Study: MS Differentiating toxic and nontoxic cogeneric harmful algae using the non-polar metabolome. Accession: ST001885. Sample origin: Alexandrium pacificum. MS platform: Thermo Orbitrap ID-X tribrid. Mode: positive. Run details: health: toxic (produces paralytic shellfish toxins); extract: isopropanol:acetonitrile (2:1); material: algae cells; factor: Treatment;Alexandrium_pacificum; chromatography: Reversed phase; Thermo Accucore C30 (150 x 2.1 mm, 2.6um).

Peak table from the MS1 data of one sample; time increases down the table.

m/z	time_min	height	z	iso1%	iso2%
493.386	3.97	1.1e6	1	33	-
706.598	3.97	6.5e5	1	45	-
516.462	3.98	3.9e6	1	30	5
644.492	3.98	1.9e6	1	42	-
728.604	3.98	8.3e5	-	-	-
798.646	3.98	6.0e5	1	60	-
683.522	3.98	5.8e5	-	-	-
752.567	3.99	3.1e6	1	51	16
895.844	3.99	1.4e6	1	63	32
871.868	4.00	1.4e6	1	55	28
447.428	4.01	2.9e6	1	28	6
936.991	4.01	2.6e6	1	61	22
469.484	4.01	2.2e6	1	35	-
794.578	4.01	1.5e6	1	38	14
522.597	4.01	8.5e5	1	37	-
951.006	4.01	8.0e5	1	67	-
540.583	4.01	6.6e5	1	38	-
659.465	4.02	3.3e6	1	40	9
498.536	4.02	2.3e6	1	43	8
1061.922	4.02	1.4e6	1	70	29
882.615	4.02	9.7e5	1	45	-
653.475	4.02	9.2e5	1	52	23
1274.325	4.02	9.0e5	1	64	32
1057.888	4.02	8.5e5	1	44	29
1083.904	4.02	8.2e5	1	78	30
649.519	4.02	7.3e5	1	33	45
483.500	4.02	7.0e5	1	41	-
650.514	4.02	6.2e5	1	52	-
791.578	4.02	5.8e5	-	-	-
660.519	4.02	5.7e5	-	-	-
1007.873	4.03	1.8e6	1	68	26
682.541	4.03	1.7e6	1	64	-
815.724	4.03	1.6e6	1	58	16
985.891	4.03	1.5e6	1	70	22
543.441	4.03	1.1e6	1	40	-
632.493	4.03	1.1e6	1	46	-
1035.906	4.03	8.2e5	1	63	27
637.483	4.03	7.5e5	1	50	-
822.586	4.03	6.5e5	-	-	-
860.588	4.03	6.3e5	1	67	-
